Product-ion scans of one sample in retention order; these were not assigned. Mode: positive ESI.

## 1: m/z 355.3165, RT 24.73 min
strong (>30%): 109.100 285.006
medium (5-30%): 95.084 103.074 104.077 266.995 268.975 295.190 313.200 320.298

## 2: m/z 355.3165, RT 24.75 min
strong (>30%): 109.062 127.089 267.006 295.105 337.263
medium (5-30%): 176.176 285.202 320.344 338.325
weak (<5%): 211.173

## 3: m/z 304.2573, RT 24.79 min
strong (>30%): 268.022 286.282 287.153
medium (5-30%): 113.115 214.985 244.253 246.070 258.124 261.186 276.291

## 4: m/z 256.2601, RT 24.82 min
strong (>30%): 238.107 239.209
medium (5-30%): 128.082 196.925 200.232 210.175 212.068 214.084 220.154 221.207

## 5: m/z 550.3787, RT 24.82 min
strong (>30%): 104.106 184.071
medium (5-30%): 532.369 550.379
weak (<5%): 258.107 367.316

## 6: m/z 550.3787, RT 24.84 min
strong (>30%): 532.352
medium (5-30%): 183.979 533.360
weak (<5%): 541.560

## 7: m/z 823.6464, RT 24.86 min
strong (>30%): 738.362 741.519 763.445 764.588 805.671
medium (5-30%): 606.561 684.536 703.273 796.621 806.616

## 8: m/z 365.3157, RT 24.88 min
strong (>30%): 255.284 347.267 348.199
medium (5-30%): 213.206 231.248 283.275 295.286 305.158 309.342 323.338

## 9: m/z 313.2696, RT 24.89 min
strong (>30%): 95.084 313.270
medium (5-30%): 97.100 103.074 109.100 123.115 239.233 257.244
weak (<5%): 111.115 137.131

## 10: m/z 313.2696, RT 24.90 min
strong (>30%): 205.109 239.181 257.263 281.301 295.213
medium (5-30%): 109.142 123.160 221.251 253.273 263.312

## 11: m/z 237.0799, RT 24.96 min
strong (>30%): 116.966 195.033
medium (5-30%): 134.977 237.080
weak (<5%): 152.987

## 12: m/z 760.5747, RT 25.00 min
strong (>30%): 183.993
medium (5-30%): 505.141 547.432 575.586 606.553 675.228 742.319 743.415 760.572
weak (<5%): 543.457

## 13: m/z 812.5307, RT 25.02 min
strong (>30%): 207.969 605.556 627.556 714.715 725.608
medium (5-30%): 727.560 752.397 753.522 794.552 795.667

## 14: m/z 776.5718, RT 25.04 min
strong (>30%): 184.052 591.630 776.569
medium (5-30%): 392.343 540.393 691.251 716.381 732.443 758.550 759.533

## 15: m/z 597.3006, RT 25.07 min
strong (>30%): 455.178 579.439
medium (5-30%): 213.222 219.216 309.371 387.279 512.147 537.222 541.249 580.605

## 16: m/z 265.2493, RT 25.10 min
strong (>30%): 265.249
medium (5-30%): 97.100 222.973 223.975 247.239
weak (<5%): 95.084 109.100 111.115 135.115 149.130

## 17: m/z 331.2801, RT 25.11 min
strong (>30%): 98.983 108.043 313.325
medium (5-30%): 123.114 126.060 172.940 175.013 203.103 285.177 313.197

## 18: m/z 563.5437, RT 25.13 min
strong (>30%): 451.076 507.138 508.139
medium (5-30%): 100.111 133.084 184.070 190.047 282.273 311.290 559.198

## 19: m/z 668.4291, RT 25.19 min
strong (>30%): 412.279 441.428 613.367 650.408 651.491 659.755
medium (5-30%): 608.427 610.436 623.362 624.515

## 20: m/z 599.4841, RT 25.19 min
strong (>30%): 133.084
medium (5-30%): 90.062 97.100 117.089 134.087 177.109 178.113 475.368
weak (<5%): 371.221 582.458

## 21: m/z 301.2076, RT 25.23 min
strong (>30%): 240.270 255.265 283.277 284.180
medium (5-30%): 189.228 201.094 227.192 242.234 243.164 245.309

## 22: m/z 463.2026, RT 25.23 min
strong (>30%): 224.976 463.202
medium (5-30%): 223.975 459.171 461.187
weak (<5%): 207.972 208.981 222.973 235.202 460.185

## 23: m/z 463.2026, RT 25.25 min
strong (>30%): 461.219 463.209
medium (5-30%): 403.281 445.340 460.148
weak (<5%): 235.261 443.333 444.393 446.102 459.215

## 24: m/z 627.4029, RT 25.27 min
strong (>30%): 341.386 609.463
medium (5-30%): 219.211 324.263 337.406 529.220 545.378 571.472 584.344 591.292

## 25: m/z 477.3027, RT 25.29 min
strong (>30%): 435.302 458.708 459.489 460.351
medium (5-30%): 301.219 365.330 417.200 421.313 433.224 445.213

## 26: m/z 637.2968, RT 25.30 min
strong (>30%): 525.172 581.234
medium (5-30%): 184.071 337.019 393.081 637.296
weak (<5%): 185.074 469.110

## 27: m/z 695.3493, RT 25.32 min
strong (>30%): 184.071 506.347 557.431
medium (5-30%): 110.121 133.084 157.131 465.303 489.229 614.646 643.875

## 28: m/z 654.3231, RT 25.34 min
strong (>30%): 596.450 636.412 637.324
medium (5-30%): 311.274 398.276 438.339 501.888 569.332 595.777 598.275

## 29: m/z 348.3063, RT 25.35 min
strong (>30%): 136.060 233.039 261.035 305.022
medium (5-30%): 105.068 113.058 199.046 212.080 260.773

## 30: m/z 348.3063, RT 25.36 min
strong (>30%): 133.082 151.056 152.096 288.220 330.213 331.249
medium (5-30%): 154.167 163.091 217.093 286.292

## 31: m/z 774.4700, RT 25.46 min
strong (>30%): 183.985 757.799
medium (5-30%): 606.044 634.786 645.709 716.518 731.561 742.443 755.911 756.599

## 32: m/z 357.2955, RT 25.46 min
strong (>30%): 267.964 316.854
medium (5-30%): 115.038 121.100 227.922 247.238 265.249 287.003 326.849 339.285

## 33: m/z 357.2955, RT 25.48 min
strong (>30%): 245.173 265.220 283.266 339.216
medium (5-30%): 114.917 133.061 227.130 247.225 297.251 340.159

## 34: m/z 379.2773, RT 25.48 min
strong (>30%): 379.278
medium (5-30%): 109.100 123.115 140.956 183.039 229.001 317.140
weak (<5%): 95.085 140.978 318.171

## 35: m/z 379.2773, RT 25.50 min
strong (>30%): 319.277 361.333
medium (5-30%): 228.947 253.129 321.216 323.289 335.106 343.339 362.116 362.869

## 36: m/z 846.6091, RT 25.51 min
strong (>30%): 184.070 846.617
medium (5-30%): 156.023 175.169 661.606
weak (<5%): 112.856 360.196 460.928 741.881 767.056

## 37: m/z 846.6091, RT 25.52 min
strong (>30%): 661.711 787.678
medium (5-30%): 564.382 588.718 745.444 759.502 802.460 803.625 828.570 829.580

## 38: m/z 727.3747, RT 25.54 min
strong (>30%): 146.980 543.392 543.486 544.395
medium (5-30%): 184.071 195.099 219.171 544.494 667.394 667.462

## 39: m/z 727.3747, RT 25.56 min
strong (>30%): 667.419 668.505
medium (5-30%): 628.569 666.590 669.386 691.325 708.737 709.547 710.453 717.522

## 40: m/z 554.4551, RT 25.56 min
strong (>30%): 133.084
medium (5-30%): 97.100 117.090 177.110 299.290 327.197 537.428
weak (<5%): 111.115 221.135 283.172

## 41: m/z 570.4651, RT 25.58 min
strong (>30%): 215.124 311.290 570.464

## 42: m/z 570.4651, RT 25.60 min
strong (>30%): 215.070 311.301
medium (5-30%): 237.216 395.220 553.319
weak (<5%): 260.265 312.316 371.244 552.396 562.065

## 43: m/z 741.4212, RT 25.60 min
strong (>30%): 146.979 219.171 220.174 522.326 681.476 741.419
medium (5-30%): 184.070 521.324 549.268 550.271

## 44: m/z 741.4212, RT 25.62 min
strong (>30%): 522.391 681.493 682.566
medium (5-30%): 219.202 220.136 521.464 683.455 722.386 723.427 724.527

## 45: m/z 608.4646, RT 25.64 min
strong (>30%): 591.452
medium (5-30%): 309.277 470.474 498.043 590.372
weak (<5%): 183.956 497.076 548.333 568.613 576.423

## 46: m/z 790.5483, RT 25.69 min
strong (>30%): 605.630
medium (5-30%): 591.489 731.554 772.559 773.617
weak (<5%): 184.085 353.115 433.375 733.123 768.621

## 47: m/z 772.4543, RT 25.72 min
strong (>30%): 183.976 754.604
medium (5-30%): 554.123 560.619 630.147 674.828 711.080 713.494 714.291 755.495

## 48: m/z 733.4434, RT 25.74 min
strong (>30%): 184.074 548.096 604.364 698.574 715.572 716.445
medium (5-30%): 642.425 660.499 677.571 687.686

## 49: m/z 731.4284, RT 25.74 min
strong (>30%): 184.070
medium (5-30%): 97.074 185.073 191.140 301.209 429.250
weak (<5%): 142.851 281.266 336.406 619.268

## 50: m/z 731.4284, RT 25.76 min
strong (>30%): 713.774 714.559
medium (5-30%): 184.038 475.193 646.329 658.347 671.300 673.394 696.521 712.874

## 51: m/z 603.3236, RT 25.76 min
strong (>30%): 183.039 228.999 435.163
medium (5-30%): 95.084 97.100 109.100 121.099 135.115 304.940 379.102

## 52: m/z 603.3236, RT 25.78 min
strong (>30%): 435.118 545.285
medium (5-30%): 585.488
weak (<5%): 265.313 272.899 347.053 393.265 436.131 506.185 543.416

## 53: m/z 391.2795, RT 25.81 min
strong (>30%): 148.946 279.090
medium (5-30%): 113.104 166.997 251.012 261.065 373.237
weak (<5%): 195.087 345.229 374.288

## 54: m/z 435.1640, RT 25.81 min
strong (>30%): 98.983 183.039 228.999
medium (5-30%): 165.029 210.947 379.102 435.162
weak (<5%): 130.084 208.950 212.944

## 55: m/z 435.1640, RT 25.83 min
strong (>30%): 228.948 322.894 379.073
medium (5-30%): 183.028 210.941 320.867 324.888
weak (<5%): 375.116 377.222 417.324

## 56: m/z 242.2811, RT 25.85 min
strong (>30%): 206.256 224.093 225.276
medium (5-30%): 128.107 172.148 182.064 184.163 200.122 201.068 209.185

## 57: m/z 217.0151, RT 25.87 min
strong (>30%): 155.068 217.015
medium (5-30%): 111.042 114.090 138.991 157.094 158.010 173.078 175.983 177.006

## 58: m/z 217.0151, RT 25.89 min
strong (>30%): 157.034 173.064 199.114
medium (5-30%): 115.107 129.096 155.156 158.073 175.051 176.082
weak (<5%): 200.066

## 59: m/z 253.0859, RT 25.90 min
strong (>30%): 108.925 116.966 168.981 195.033 229.920
medium (5-30%): 132.961 150.954 192.999 211.027 239.916

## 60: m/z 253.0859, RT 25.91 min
strong (>30%): 193.077 194.972 211.057 235.154
medium (5-30%): 169.093 175.108 207.201 209.124 217.200
weak (<5%): 196.128

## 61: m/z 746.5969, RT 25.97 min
strong (>30%): 183.981 605.620
medium (5-30%): 339.343 399.299 547.410 561.549 661.326 728.086 728.877 729.603

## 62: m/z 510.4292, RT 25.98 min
strong (>30%): 133.084
medium (5-30%): 97.100 104.106 177.109 239.146 283.171
weak (<5%): 117.089 184.071 195.119 493.403

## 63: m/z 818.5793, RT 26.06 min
strong (>30%): 633.687 800.628
medium (5-30%): 184.055 600.287 677.516 731.589 733.528 759.385 760.642 801.598

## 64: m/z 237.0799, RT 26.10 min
strong (>30%): 116.966 195.033
medium (5-30%): 134.977 237.080
weak (<5%): 152.987

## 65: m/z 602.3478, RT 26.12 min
strong (>30%): 602.347
medium (5-30%): 166.020 219.171 384.184
weak (<5%): 241.153 283.259

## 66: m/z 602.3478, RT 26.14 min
strong (>30%): 165.962 384.155
medium (5-30%): 219.080 241.095
weak (<5%): 392.231 584.451

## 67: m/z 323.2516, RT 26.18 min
strong (>30%): 211.055 263.241 305.161 306.195
medium (5-30%): 151.015 205.158 245.173 280.272 281.289 295.344

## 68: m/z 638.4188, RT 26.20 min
strong (>30%): 527.178 583.237
medium (5-30%): 394.085 526.178 582.234
weak (<5%): 353.182 354.188 355.188 393.078 525.159

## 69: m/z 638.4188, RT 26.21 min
strong (>30%): 583.283
medium (5-30%): 582.299
weak (<5%): 380.330 527.155 581.621 621.411

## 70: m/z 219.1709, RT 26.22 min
strong (>30%): 203.197
medium (5-30%): 79.105 144.953 161.018 163.096 174.053 178.026 191.208
weak (<5%): 141.077

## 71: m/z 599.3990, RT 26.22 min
strong (>30%): 219.171 220.174 221.177
weak (<5%): 133.084 163.109

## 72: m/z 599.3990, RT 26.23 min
strong (>30%): 219.137 220.150 221.147 582.206
medium (5-30%): 526.265
weak (<5%): 525.406 580.750 591.055

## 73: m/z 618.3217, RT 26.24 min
strong (>30%): 137.142 395.471 400.251 426.503 518.375 531.279 542.539 544.817 558.165 600.122

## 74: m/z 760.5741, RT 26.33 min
strong (>30%): 184.024
medium (5-30%): 281.082 575.604 606.679 742.575 743.625 760.576
weak (<5%): 504.295 588.453 725.703

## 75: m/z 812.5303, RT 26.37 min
strong (>30%): 207.885 605.627 627.566 714.589 725.603
medium (5-30%): 671.562 752.329 753.593 754.426 794.546

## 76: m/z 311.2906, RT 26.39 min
strong (>30%): 293.198
medium (5-30%): 191.112 251.145 255.233 265.263 275.335 276.246 279.237 283.207 294.200

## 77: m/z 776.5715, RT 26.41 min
strong (>30%): 184.037 591.625 758.358 776.577
medium (5-30%): 476.208 590.661 682.141 691.301 704.450 759.643

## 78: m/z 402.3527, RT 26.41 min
strong (>30%): 174.146 269.244 402.352
medium (5-30%): 156.136 283.259
weak (<5%): 384.342

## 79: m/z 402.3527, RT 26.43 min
strong (>30%): 269.186
medium (5-30%): 174.099 283.204 384.270
weak (<5%): 270.121 385.265

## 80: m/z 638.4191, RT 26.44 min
strong (>30%): 526.175 582.237
medium (5-30%): 393.079 394.086 525.172 581.236
weak (<5%): 308.802 313.818 395.857 541.686

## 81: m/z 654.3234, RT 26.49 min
strong (>30%): 637.288
medium (5-30%): 598.525 636.341 638.091
weak (<5%): 398.269 569.350 591.234 597.472 617.896 618.527

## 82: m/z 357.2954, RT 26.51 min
strong (>30%): 115.037 227.922 316.853
medium (5-30%): 95.084 121.099 167.083 237.916 267.964 276.811 326.849

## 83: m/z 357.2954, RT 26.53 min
strong (>30%): 114.988 245.166 265.243 283.211 339.305
medium (5-30%): 133.086 227.168 247.294 296.317 340.173

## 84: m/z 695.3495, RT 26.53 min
strong (>30%): 184.071 506.348
medium (5-30%): 95.876 146.979 186.075 211.087 232.953 438.212 655.525 657.471

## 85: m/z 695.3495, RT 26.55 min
strong (>30%): 184.038 506.253 507.391 593.523 597.540 610.143 634.160 651.249 671.391 677.287

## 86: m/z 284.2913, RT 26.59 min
strong (>30%): 266.201 267.190
medium (5-30%): 170.216 184.163 212.195 224.226 239.227 248.259 249.315 256.286

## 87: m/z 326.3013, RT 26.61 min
strong (>30%): 88.039
medium (5-30%): 239.195 266.015 267.112 290.273 308.201 309.280
weak (<5%): 95.124 221.263 284.332

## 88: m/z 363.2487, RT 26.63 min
strong (>30%): 149.021
medium (5-30%): 91.053 92.056 95.084 109.100 123.115 135.115 251.045 269.302 270.302

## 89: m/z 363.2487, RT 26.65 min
strong (>30%): 99.079 247.110
medium (5-30%): 149.038 265.153 345.226
weak (<5%): 246.297 251.273 303.039 307.298 346.168

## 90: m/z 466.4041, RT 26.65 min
strong (>30%): 294.311 312.322
medium (5-30%): 133.084 392.287 448.312
weak (<5%): 155.008 177.109 239.145

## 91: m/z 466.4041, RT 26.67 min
strong (>30%): 312.298 448.306 449.373

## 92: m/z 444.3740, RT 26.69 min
strong (>30%): 426.336 427.324
medium (5-30%): 195.174 286.258 314.370 367.141 388.447 393.167 403.420 411.305

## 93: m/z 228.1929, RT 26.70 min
strong (>30%): 175.111 193.120 211.106
medium (5-30%): 210.132
weak (<5%): 151.188

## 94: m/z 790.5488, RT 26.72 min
strong (>30%): 605.755
medium (5-30%): 184.077 591.431 705.391 731.489 746.474 772.477 773.596
weak (<5%): 604.433 649.662

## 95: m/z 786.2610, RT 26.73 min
strong (>30%): 184.029 730.290
medium (5-30%): 703.227 759.252 768.679 769.650
weak (<5%): 504.551 568.384 584.766 727.729

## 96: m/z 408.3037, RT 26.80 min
strong (>30%): 221.167 250.161 266.196 362.387
medium (5-30%): 222.264 249.242 348.149 390.479 391.286 406.206

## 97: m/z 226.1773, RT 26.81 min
strong (>30%): 173.086 208.135 209.148
medium (5-30%): 163.156 191.109
weak (<5%): 95.054

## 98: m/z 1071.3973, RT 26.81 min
strong (>30%): 433.113 479.073 511.099
medium (5-30%): 287.103 304.936 347.077 529.112
weak (<5%): 244.957 284.773 497.077

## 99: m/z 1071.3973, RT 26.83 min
strong (>30%): 511.175 567.200 959.340 1015.393
medium (5-30%): 433.169 479.197 881.380 927.458 983.394 1039.473

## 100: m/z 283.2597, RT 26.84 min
strong (>30%): 171.202 247.214 266.318
medium (5-30%): 167.130 177.198 199.219 213.258 240.997 248.307 251.315

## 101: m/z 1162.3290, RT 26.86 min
strong (>30%): 602.029
medium (5-30%): 395.865 438.009 524.043 570.003 600.027 601.034
weak (<5%): 335.890 569.008

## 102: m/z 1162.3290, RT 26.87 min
strong (>30%): 602.037 658.100
medium (5-30%): 524.101 601.128 656.192 657.337 1079.300
weak (<5%): 570.161 600.102 1135.485

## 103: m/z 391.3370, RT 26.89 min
strong (>30%): 131.068 149.021
medium (5-30%): 93.053 101.058 115.074 119.069 133.084 149.078 167.031 167.089

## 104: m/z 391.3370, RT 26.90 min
strong (>30%): 149.009 167.041 299.262 373.315
medium (5-30%): 113.119 131.014 133.018 279.210 281.243 317.356

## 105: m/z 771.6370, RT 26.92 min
strong (>30%): 184.093 564.758 711.408 712.496 753.465 754.619
medium (5-30%): 185.055 669.415 673.432 713.221

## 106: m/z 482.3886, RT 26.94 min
strong (>30%): 104.106
medium (5-30%): 128.952 133.084 184.070 283.172 341.300 400.990
weak (<5%): 170.115 354.339 465.383

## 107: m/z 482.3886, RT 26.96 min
strong (>30%): 464.300 465.374
medium (5-30%): 277.001 283.237 341.220 426.288 436.412 439.375 446.446 473.826

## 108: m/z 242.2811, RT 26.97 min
strong (>30%): 224.205 225.066
medium (5-30%): 146.950 165.101 182.125 183.158 206.244 211.072 212.988 226.012

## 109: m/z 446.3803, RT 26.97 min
strong (>30%): 105.032 105.068 117.068 176.990
medium (5-30%): 113.018 120.963 260.903 362.962 425.365 435.775

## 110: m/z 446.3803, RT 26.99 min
strong (>30%): 428.306 429.307 430.230
medium (5-30%): 236.199 297.273 299.144 324.281 361.089 386.258 437.929

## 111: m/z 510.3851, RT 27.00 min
strong (>30%): 104.106 510.384
medium (5-30%): 184.071
weak (<5%): 124.998 167.977 449.234

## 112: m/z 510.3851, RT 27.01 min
strong (>30%): 104.068 449.247 493.499
medium (5-30%): 167.999 184.081 433.287 450.140 451.312 492.418
weak (<5%): 454.197

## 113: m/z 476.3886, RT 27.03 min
strong (>30%): 309.274
medium (5-30%): 133.084 224.975
weak (<5%): 177.110 223.974

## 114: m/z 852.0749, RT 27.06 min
strong (>30%): 834.938
medium (5-30%): 764.498 792.695 793.674
weak (<5%): 570.117 668.280 711.497 765.620 807.757 808.686

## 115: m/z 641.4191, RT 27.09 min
strong (>30%): 219.072
medium (5-30%): 203.094 401.283 556.169 584.053 585.282 623.523 624.569
weak (<5%): 456.227 606.357

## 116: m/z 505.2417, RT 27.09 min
strong (>30%): 505.240
medium (5-30%): 108.043 149.034 179.044 271.142 379.235 409.245 417.153 473.214
weak (<5%): 243.016

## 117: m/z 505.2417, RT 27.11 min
strong (>30%): 310.306 417.070 460.370 462.326 473.195 487.451 488.388 489.060
medium (5-30%): 271.049 459.462

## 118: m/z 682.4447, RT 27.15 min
strong (>30%): 133.084 581.272 637.332
medium (5-30%): 177.110 353.183
weak (<5%): 90.062 102.066 117.089 134.087 525.208

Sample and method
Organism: Homo sapiens
Instrument: LTQ Orbitrap Velos
Extract: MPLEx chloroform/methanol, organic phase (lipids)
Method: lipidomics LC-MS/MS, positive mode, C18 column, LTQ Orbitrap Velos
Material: cultured lung cells, lipid extract
Time: 48 h
Strain: Calu-3
Treatment: pandemic H1N1 influenza virus (Cal04)
Study: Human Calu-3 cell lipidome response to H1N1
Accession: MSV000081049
